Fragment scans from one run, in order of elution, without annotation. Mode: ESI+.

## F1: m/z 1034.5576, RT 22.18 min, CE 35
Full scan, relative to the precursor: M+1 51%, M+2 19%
398.436 4.0
416.426 6.7
578.406 5.5
902.517 5.4
1016.501 100.0

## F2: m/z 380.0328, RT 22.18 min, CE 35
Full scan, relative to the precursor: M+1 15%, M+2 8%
311.955 100.0

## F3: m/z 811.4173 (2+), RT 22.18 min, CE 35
665.980 4.8
666.641 8.7
679.838 10.6
680.471 46.2
722.993 16.0
728.039 4.3
736.455 25.5
737.088 100.0
788.297 14.7
789.067 7.9
793.751 14.0
802.168 4.7
1065.315 4.5
1066.429 7.8
1164.590 6.7
1165.517 19.0
1166.539 6.4
1222.631 7.4

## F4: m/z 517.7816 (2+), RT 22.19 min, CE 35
162.033 9.2
308.219 10.9
359.009 9.0
380.056 14.2
394.873 10.3
436.828 10.2
440.217 15.1
443.676 13.2
452.635 9.8
459.176 11.6
473.309 35.3
474.136 16.6
490.538 10.0
492.741 9.1
499.234 100.0
500.204 14.5
508.733 14.7
709.553 13.6

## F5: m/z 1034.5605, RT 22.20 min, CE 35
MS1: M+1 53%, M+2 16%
398.415 4.4
416.394 7.2
578.398 4.5
902.442 5.5
1016.475 100.0

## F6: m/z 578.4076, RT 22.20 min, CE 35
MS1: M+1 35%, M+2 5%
255.232 14.6
560.430 100.0
561.481 4.7

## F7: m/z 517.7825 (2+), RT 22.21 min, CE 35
292.208 32.2
309.503 58.4
355.082 54.7
363.741 31.2
380.068 75.8
433.600 34.8
437.029 31.3
444.148 41.5
445.539 32.7
453.385 84.7
473.053 100.0
474.194 61.0
480.185 38.9
489.125 32.7
499.342 63.9
500.457 60.9
506.214 40.4
508.488 60.2

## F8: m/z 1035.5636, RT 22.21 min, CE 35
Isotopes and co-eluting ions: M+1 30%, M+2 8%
416.472 3.5
417.393 3.8
903.586 4.3
1017.547 100.0

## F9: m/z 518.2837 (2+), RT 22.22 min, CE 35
184.178 13.0
212.687 15.7
225.110 12.2
345.266 18.4
371.227 10.3
414.409 13.2
416.293 8.0
425.839 15.4
436.869 22.7
444.444 57.5
453.918 40.8
456.313 14.3
466.400 21.5
471.270 8.5
474.127 22.9
500.480 38.1
508.782 100.0
869.228 11.3

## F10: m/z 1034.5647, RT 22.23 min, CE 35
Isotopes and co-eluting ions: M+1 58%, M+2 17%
398.329 3.5
416.513 6.6
578.440 4.5
902.628 4.4
1016.471 100.0
1017.489 3.4

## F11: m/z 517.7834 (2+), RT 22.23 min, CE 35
202.177 13.0
234.253 27.1
302.087 12.5
327.383 15.0
338.403 41.4
370.493 17.9
403.204 22.1
415.129 17.2
434.601 99.3
451.081 34.8
452.637 16.1
468.944 32.6
473.171 67.5
474.469 20.5
490.240 20.1
499.338 100.0
501.779 19.4
509.583 44.9

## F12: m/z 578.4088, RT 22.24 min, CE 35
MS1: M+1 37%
255.264 13.7
560.427 100.0

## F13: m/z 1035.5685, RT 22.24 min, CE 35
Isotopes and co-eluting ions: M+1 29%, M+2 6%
416.353 3.5
417.502 3.8
903.569 4.3
1017.506 100.0

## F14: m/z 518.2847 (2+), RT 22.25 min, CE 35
184.174 23.0
245.232 22.3
268.980 53.3
294.095 20.2
325.379 28.2
353.514 52.1
356.008 35.6
378.507 35.4
379.513 23.7
399.304 46.1
399.915 45.9
425.828 57.2
455.100 29.0
466.282 100.0
500.520 57.3
501.183 63.4
503.543 15.8
504.470 33.1

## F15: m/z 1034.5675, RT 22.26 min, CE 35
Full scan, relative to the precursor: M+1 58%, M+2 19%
398.395 4.4
416.459 5.7
578.389 5.8
902.528 5.0
1016.453 100.0
1017.525 3.2

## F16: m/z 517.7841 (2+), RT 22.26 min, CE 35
219.473 39.1
305.361 100.0
352.738 67.0
354.533 55.4
355.305 93.6
379.916 82.0
396.270 98.0
396.969 28.3
415.190 80.4
420.604 49.6
429.016 59.6
451.165 32.5
452.613 55.7
453.492 32.8
473.264 33.7
490.047 59.8
499.502 52.5
502.626 31.3

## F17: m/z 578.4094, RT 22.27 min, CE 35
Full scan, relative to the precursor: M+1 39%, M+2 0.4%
255.204 12.8
560.414 100.0
561.382 5.1

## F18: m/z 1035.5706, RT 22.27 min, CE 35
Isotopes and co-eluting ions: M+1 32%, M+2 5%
416.435 3.7
417.474 3.7
903.558 5.0
1017.513 100.0

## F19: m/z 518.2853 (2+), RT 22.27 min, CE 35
192.761 31.7
209.155 15.9
308.073 78.2
371.056 100.0
388.925 32.4
428.256 21.1
444.328 36.0
452.285 15.1
453.069 25.6
456.915 23.7
465.676 22.5
471.882 25.2
473.927 25.5
488.515 21.1
490.095 14.3
491.301 15.1
500.312 34.5
508.740 28.1

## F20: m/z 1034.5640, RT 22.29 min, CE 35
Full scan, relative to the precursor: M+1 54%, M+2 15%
398.331 4.7
416.386 7.8
578.460 4.7
902.552 6.0
1016.467 100.0

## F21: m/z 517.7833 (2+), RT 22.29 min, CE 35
227.365 7.1
298.214 13.2
308.237 11.4
338.072 7.5
389.409 6.8
408.625 13.9
420.358 9.7
421.145 7.6
422.586 8.1
444.310 15.6
453.019 8.8
473.320 12.4
474.105 15.9
480.326 9.4
499.126 100.0
500.323 29.7
502.607 11.0
758.447 8.7

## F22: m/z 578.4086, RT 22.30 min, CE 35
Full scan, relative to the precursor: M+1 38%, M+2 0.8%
255.191 14.5
560.417 100.0
561.478 3.9

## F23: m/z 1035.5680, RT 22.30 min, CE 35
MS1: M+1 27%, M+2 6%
416.397 3.2
417.491 3.3
903.581 5.3
1017.507 100.0

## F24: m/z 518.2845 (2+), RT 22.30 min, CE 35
179.154 25.0
258.141 7.2
300.288 4.1
306.260 3.6
308.125 45.6
333.242 7.2
380.389 3.4
389.247 5.1
443.092 4.0
448.059 4.4
459.206 6.0
465.048 4.1
475.165 3.4
479.661 7.7
482.691 5.9
500.146 100.0
501.126 6.6
578.710 4.7

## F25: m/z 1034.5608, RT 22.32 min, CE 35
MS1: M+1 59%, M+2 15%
398.333 4.1
416.492 5.3
578.473 4.4
902.594 5.3
1016.481 100.0

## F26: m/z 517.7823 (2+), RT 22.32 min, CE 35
163.065 3.3
233.203 4.9
308.122 11.2
309.175 3.2
358.265 3.4
380.007 8.2
396.176 3.3
444.321 3.6
474.299 3.2
499.098 100.0
500.390 4.6

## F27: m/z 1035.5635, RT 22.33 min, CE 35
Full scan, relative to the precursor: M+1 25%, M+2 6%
416.399 4.1
417.442 4.3
579.538 3.2
903.468 6.7
1017.507 100.0

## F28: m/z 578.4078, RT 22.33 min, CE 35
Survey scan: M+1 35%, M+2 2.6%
255.268 15.3
560.435 100.0
561.530 3.9

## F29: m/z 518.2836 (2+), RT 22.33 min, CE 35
162.055 6.4
179.138 13.3
308.139 27.6
356.396 5.2
381.769 4.6
385.464 6.8
389.065 5.7
397.027 4.6
437.023 6.6
439.112 5.1
448.702 6.5
452.970 10.8
458.800 7.6
472.483 5.0
486.762 7.7
500.092 100.0
501.143 5.4
509.003 14.8

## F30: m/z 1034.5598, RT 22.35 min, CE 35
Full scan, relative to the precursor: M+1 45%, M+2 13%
398.450 4.4
416.422 7.9
578.460 4.6
902.449 4.8
1016.490 100.0

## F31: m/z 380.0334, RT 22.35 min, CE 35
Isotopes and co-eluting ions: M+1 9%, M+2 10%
311.935 100.0

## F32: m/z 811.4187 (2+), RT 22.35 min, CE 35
666.214 13.5
666.944 6.0
680.378 63.0
681.357 4.6
723.159 15.0
727.822 4.6
736.758 100.0
737.468 29.5
788.490 24.4
793.730 11.2
802.159 5.2
995.476 4.1
1065.533 4.6
1066.505 8.5
1164.500 7.5
1165.474 18.6
1166.447 7.5
1222.514 8.1

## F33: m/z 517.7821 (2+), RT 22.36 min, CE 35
303.650 4.3
308.055 10.5
371.112 4.3
499.093 100.0
500.123 6.4
506.424 4.9

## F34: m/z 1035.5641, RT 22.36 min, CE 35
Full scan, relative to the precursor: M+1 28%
416.447 3.2
903.505 5.4
1017.459 100.0

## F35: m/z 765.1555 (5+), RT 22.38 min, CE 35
736.814 9.8
742.488 9.4
895.158 13.3
899.329 21.1
899.996 6.4
902.835 6.9
903.444 8.6
919.192 15.0
920.654 13.0
922.999 6.5
923.715 42.6
927.212 9.4
927.988 100.0
930.833 10.7
1164.894 14.0
1165.728 10.9
1199.448 10.9
1201.986 6.7

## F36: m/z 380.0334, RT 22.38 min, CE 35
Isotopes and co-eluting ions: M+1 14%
311.966 100.0

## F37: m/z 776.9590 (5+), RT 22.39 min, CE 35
746.788 4.5
750.209 16.0
753.639 4.9
899.503 8.5
904.982 7.7
909.190 13.0
923.536 5.7
926.377 3.8
928.203 90.5
929.264 4.7
933.093 25.8
933.933 3.7
935.115 3.8
937.505 100.0
941.385 7.7
942.035 32.9
944.688 5.3
1198.998 19.3

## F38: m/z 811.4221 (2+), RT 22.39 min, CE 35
666.195 15.3
680.241 52.8
680.992 18.6
722.734 15.6
723.428 4.8
728.047 4.8
736.709 100.0
737.441 41.8
788.513 17.7
793.538 9.5
995.334 5.3
1065.511 6.2
1066.481 5.6
1164.571 7.2
1165.556 20.7
1166.508 4.2
1221.516 4.9
1222.599 9.7

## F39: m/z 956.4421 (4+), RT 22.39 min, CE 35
916.445 6.3
919.281 10.0
921.167 8.5
923.479 27.0
927.342 9.2
928.005 53.8
1160.937 6.0
1165.169 6.5
1192.963 6.1
1193.673 6.6
1198.663 17.6
1199.444 25.7
1203.840 18.9
1230.558 17.1
1231.265 11.2
1236.328 74.6
1236.997 100.0
1237.733 5.9

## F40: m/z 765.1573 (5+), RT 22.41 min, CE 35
736.830 7.5
738.841 8.0
742.433 7.0
895.115 17.0
899.070 14.9
899.794 9.9
902.998 10.4
914.122 5.9
916.236 6.6
919.196 17.7
920.590 7.2
923.441 36.3
927.892 100.0
930.429 7.3
931.119 9.5
1165.044 14.7
1199.242 6.8
1202.221 7.4

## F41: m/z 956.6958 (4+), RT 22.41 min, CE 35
916.808 3.5
919.149 5.4
920.884 8.4
923.435 14.4
927.829 37.3
1159.221 3.2
1161.873 3.1
1165.139 8.0
1165.948 3.1
1193.159 6.2
1198.667 9.9
1199.301 16.2
1203.821 8.8
1218.680 3.5
1225.176 4.5
1230.575 9.4
1231.342 9.7
1236.700 100.0

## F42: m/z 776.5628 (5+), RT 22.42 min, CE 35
744.720 5.4
750.161 11.5
753.616 4.4
895.068 4.6
899.462 6.7
904.771 4.5
909.265 12.0
913.223 4.6
923.924 4.7
928.235 80.9
929.126 5.3
930.097 4.6
930.800 7.4
933.103 20.2
937.552 100.0
941.453 5.6
942.137 32.8
1199.023 15.9

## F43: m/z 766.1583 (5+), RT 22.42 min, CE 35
742.767 6.6
895.519 7.2
899.773 17.9
903.013 12.1
903.704 8.8
916.856 5.9
919.529 7.8
921.198 9.2
923.247 13.2
923.995 25.2
927.435 10.1
928.157 100.0
930.807 9.7
1159.423 5.3
1165.607 16.1
1193.556 5.6
1199.003 6.5
1202.402 4.9

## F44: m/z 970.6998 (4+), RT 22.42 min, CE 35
928.552 6.2
930.365 3.3
931.049 3.4
933.138 11.1
937.504 27.8
941.877 36.3
1174.224 4.2
1193.055 9.3
1198.820 19.5
1203.406 9.1
1212.022 10.3
1217.881 33.1
1237.196 35.8
1243.815 5.2
1249.334 9.8
1250.050 12.9
1255.547 100.0
1256.322 5.7

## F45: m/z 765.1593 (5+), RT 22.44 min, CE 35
742.543 12.9
895.222 16.8
899.159 16.6
899.774 24.1
902.886 15.5
903.531 10.8
916.592 11.3
919.516 12.7
920.742 19.1
923.583 70.3
927.515 58.8
928.204 100.0
930.173 8.3
931.048 17.3
1164.967 25.3
1193.323 10.2
1199.040 15.9
1202.214 12.6

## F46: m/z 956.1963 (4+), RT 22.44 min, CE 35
918.990 11.6
920.615 12.2
923.471 27.2
927.305 5.7
927.907 58.0
1165.184 12.6
1187.264 8.1
1192.907 8.8
1193.621 7.4
1198.325 14.9
1199.101 36.6
1203.085 9.0
1203.804 9.4
1225.097 7.2
1230.626 23.7
1231.384 11.6
1236.294 52.2
1236.924 100.0

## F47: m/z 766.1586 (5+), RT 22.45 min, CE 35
736.838 9.9
742.472 6.1
895.354 8.5
898.986 8.5
899.730 15.2
903.259 16.4
914.777 6.0
916.791 8.9
919.060 10.7
920.908 13.5
923.752 48.6
927.393 6.0
928.023 100.0
928.823 25.0
930.704 10.9
931.531 5.1
1165.306 15.4
1199.165 11.1

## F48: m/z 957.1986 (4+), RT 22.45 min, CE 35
899.621 4.4
916.728 3.3
919.123 4.7
921.018 9.9
923.356 9.6
923.991 8.1
928.012 34.0
1165.936 3.3
1193.289 6.3
1199.022 18.1
1199.708 10.6
1203.713 6.9
1231.150 19.4
1236.301 12.2
1237.073 100.0
1240.694 3.3

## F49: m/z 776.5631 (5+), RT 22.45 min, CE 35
744.634 5.2
746.842 4.6
750.288 15.1
899.442 8.7
909.297 13.9
913.477 5.3
923.906 8.0
926.187 4.8
928.271 97.0
929.540 9.0
930.440 7.0
932.523 6.6
933.182 28.1
934.460 4.9
937.561 100.0
942.048 58.4
944.916 7.9
1198.645 19.7

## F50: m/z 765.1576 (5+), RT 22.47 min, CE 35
739.011 9.4
742.531 7.7
895.239 13.5
899.471 23.0
902.421 10.1
903.261 15.4
916.343 6.0
919.176 16.4
921.002 13.7
923.537 43.5
927.250 18.4
927.986 100.0
930.834 15.9
1161.151 6.2
1165.099 20.6
1166.075 8.3
1193.158 6.8
1198.792 11.8

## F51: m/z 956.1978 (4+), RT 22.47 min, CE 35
919.120 8.5
920.549 13.1
921.169 7.5
923.022 8.3
923.625 27.5
927.761 59.8
1165.185 18.8
1180.250 5.7
1187.903 8.7
1193.057 9.3
1198.673 21.7
1199.414 13.7
1203.547 12.6
1225.363 9.5
1230.913 27.2
1236.509 100.0
1237.212 44.8
1332.151 5.8

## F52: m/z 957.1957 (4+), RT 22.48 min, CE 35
919.174 6.9
921.268 4.6
923.282 10.9
924.019 10.2
927.737 19.1
928.343 19.4
1159.903 3.6
1165.367 5.5
1166.112 3.8
1193.163 5.4
1194.189 3.8
1198.717 12.9
1199.609 24.8
1202.843 4.4
1203.823 9.1
1230.847 13.7
1231.638 12.6
1237.022 100.0

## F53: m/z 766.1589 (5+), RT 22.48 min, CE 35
737.108 7.7
739.018 6.7
742.723 9.6
895.201 12.7
899.614 18.3
903.046 14.1
903.766 7.3
916.793 6.3
919.109 10.7
920.887 16.7
923.348 31.3
923.975 21.6
927.892 100.0
928.711 47.8
930.653 8.9
1165.253 11.0
1165.946 13.6
1198.990 10.3

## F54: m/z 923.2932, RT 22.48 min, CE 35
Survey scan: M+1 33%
303.209 30.5
449.076 23.4
464.766 16.1
490.977 16.0
523.188 15.1
538.964 19.1
593.215 14.2
611.038 30.9
615.128 18.8
653.020 19.6
743.154 17.0
758.962 20.7
761.248 40.7
777.119 100.0
783.052 23.9
803.092 15.0
905.152 75.9
907.703 18.2

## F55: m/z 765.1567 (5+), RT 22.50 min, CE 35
742.755 11.2
892.717 9.1
895.029 10.3
899.040 11.7
899.660 26.0
903.250 16.5
916.371 10.3
919.042 19.8
920.898 21.2
923.067 12.6
923.695 50.5
927.375 40.4
928.124 100.0
929.919 7.5
930.909 14.7
1160.992 7.8
1164.703 8.6
1165.551 20.1

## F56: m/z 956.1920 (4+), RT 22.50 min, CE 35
916.287 9.1
916.892 7.5
920.739 14.2
923.376 27.9
927.790 71.2
1155.641 6.8
1165.009 8.7
1187.217 6.4
1188.123 5.9
1193.341 6.2
1198.857 41.2
1199.526 13.6
1203.440 7.7
1204.052 6.6
1225.272 8.3
1230.658 31.2
1236.352 65.7
1236.954 100.0

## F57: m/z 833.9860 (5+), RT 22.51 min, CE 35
802.345 3.6
805.636 6.2
807.817 7.5
811.345 8.6
977.046 3.9
980.977 5.8
981.652 3.9
985.649 17.8
988.978 12.1
1004.892 5.1
1005.553 3.4
1006.681 6.7
1009.519 28.9
1013.878 100.0
1016.520 4.7
1279.699 3.0
1302.528 5.4

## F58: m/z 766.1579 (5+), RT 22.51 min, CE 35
739.149 8.9
874.279 4.5
895.281 8.5
899.019 7.4
899.923 19.0
903.246 11.0
919.236 15.6
922.941 4.7
923.636 23.8
924.418 14.7
927.449 8.4
928.239 100.0
931.274 11.0
1165.384 7.4
1166.209 7.4
1193.334 5.4
1199.000 7.7
1202.571 6.5

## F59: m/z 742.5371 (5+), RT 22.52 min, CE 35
714.112 4.5
716.301 4.2
719.873 5.6
871.362 14.2
888.213 4.0
890.939 5.9
892.518 7.2
895.198 18.9
898.884 3.3
899.555 100.0
1161.353 4.4

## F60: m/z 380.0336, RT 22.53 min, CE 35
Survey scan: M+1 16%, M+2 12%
311.950 100.0

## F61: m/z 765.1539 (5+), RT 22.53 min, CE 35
736.818 13.7
742.444 13.2
895.215 16.1
899.544 38.9
903.088 21.7
914.380 9.2
916.543 12.2
919.295 16.9
920.513 10.2
921.140 13.7
923.278 58.4
924.057 20.6
927.598 80.3
928.209 100.0
930.665 17.0
1165.110 27.1
1199.378 15.7
1202.256 11.4

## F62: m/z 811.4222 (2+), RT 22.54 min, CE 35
666.185 11.3
667.065 3.4
680.267 39.8
680.987 13.9
723.002 13.6
728.055 4.0
736.977 100.0
788.380 14.5
789.089 5.7
793.631 9.6
802.086 3.3
995.456 3.2
1065.442 3.1
1066.477 5.1
1164.591 5.8
1165.509 14.1
1166.456 5.2
1222.541 5.6

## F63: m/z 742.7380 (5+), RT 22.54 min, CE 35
714.184 6.1
716.408 5.3
719.655 5.9
866.758 3.3
871.070 12.2
888.203 4.7
890.651 4.1
891.874 3.1
892.683 3.3
895.157 19.4
899.424 100.0

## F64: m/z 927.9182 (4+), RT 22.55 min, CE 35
871.406 5.3
892.518 7.9
895.191 14.0
899.507 59.0
1149.370 3.5
1155.779 6.6
1160.979 12.6
1161.595 11.3
1187.366 4.5
1188.772 3.1
1192.621 5.4
1193.439 20.9
1198.395 21.3
1199.127 100.0

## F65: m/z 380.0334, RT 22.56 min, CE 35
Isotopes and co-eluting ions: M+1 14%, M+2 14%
311.916 100.0

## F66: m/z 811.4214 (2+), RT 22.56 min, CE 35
666.252 14.0
680.395 66.5
681.379 4.0
722.853 17.7
723.478 4.8
728.416 4.2
736.775 100.0
737.479 34.8
788.558 26.2
793.731 11.7
995.390 4.0
1065.371 4.7
1066.456 11.3
1164.578 7.5
1165.536 18.8
1166.567 7.4
1221.627 4.0
1222.576 7.9

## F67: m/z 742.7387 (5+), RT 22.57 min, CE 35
714.240 3.2
716.353 5.1
719.767 4.9
870.744 4.5
871.361 11.1
886.366 3.2
890.892 4.6
894.752 3.7
895.457 11.2
899.516 100.0

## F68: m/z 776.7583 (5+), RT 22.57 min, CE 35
748.090 13.1
750.472 12.4
753.947 12.7
909.779 12.9
912.304 6.7
913.757 32.6
917.089 10.3
928.349 34.2
930.761 6.6
932.987 7.7
933.649 11.1
934.844 16.6
935.501 6.4
937.663 82.2
941.614 17.2
942.225 100.0
1183.749 11.5
1198.880 8.8

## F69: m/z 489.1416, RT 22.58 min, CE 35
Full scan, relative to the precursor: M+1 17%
163.032 8.3
241.285 17.7
242.289 7.2
313.249 11.2
324.798 18.3
327.371 16.1
344.244 7.1
360.216 19.1
368.263 7.5
399.393 10.4
401.104 8.7
412.411 7.2
415.361 11.8
445.307 8.8
456.958 12.4
471.188 100.0
472.102 32.8
480.429 10.7

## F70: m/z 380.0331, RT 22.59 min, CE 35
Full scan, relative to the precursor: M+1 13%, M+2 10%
311.961 100.0

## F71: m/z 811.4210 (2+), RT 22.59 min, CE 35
666.233 9.2
666.889 3.7
680.273 41.7
680.994 12.3
722.797 9.5
728.044 6.4
736.953 100.0
737.956 5.3
788.309 14.9
788.918 6.1
793.465 5.0
794.111 5.2
802.150 3.6
1066.446 5.5
1164.619 7.7
1165.500 13.7
1166.571 3.9
1222.609 7.5

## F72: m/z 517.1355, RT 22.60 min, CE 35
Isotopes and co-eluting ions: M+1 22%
499.094 100.0

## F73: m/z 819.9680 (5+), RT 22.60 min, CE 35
787.820 16.1
789.989 8.8
791.528 5.5
793.511 29.8
797.215 15.0
953.594 9.8
963.605 16.1
967.703 13.8
968.357 5.6
977.806 6.6
982.350 82.2
984.843 5.5
987.007 17.0
987.620 12.0
991.652 80.9
996.089 100.0
1270.647 5.4
1271.311 9.7

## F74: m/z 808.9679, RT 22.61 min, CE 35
492.189 3.9
752.577 6.2
754.101 6.0
756.257 6.9
762.379 9.0
763.127 15.6
774.885 9.4
776.753 54.3
778.731 40.2
780.228 68.1
781.275 5.3
781.942 14.6
782.567 100.0
784.272 7.4
785.645 93.1
786.548 4.7
790.620 4.3
795.081 5.6

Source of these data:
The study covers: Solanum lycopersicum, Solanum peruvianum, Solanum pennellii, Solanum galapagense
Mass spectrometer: LTQ-FT (Thermo Fisher Scientific)
This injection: cultivar: Furikoma; tissue: fruit; organism: Solanum lycopersicum
Data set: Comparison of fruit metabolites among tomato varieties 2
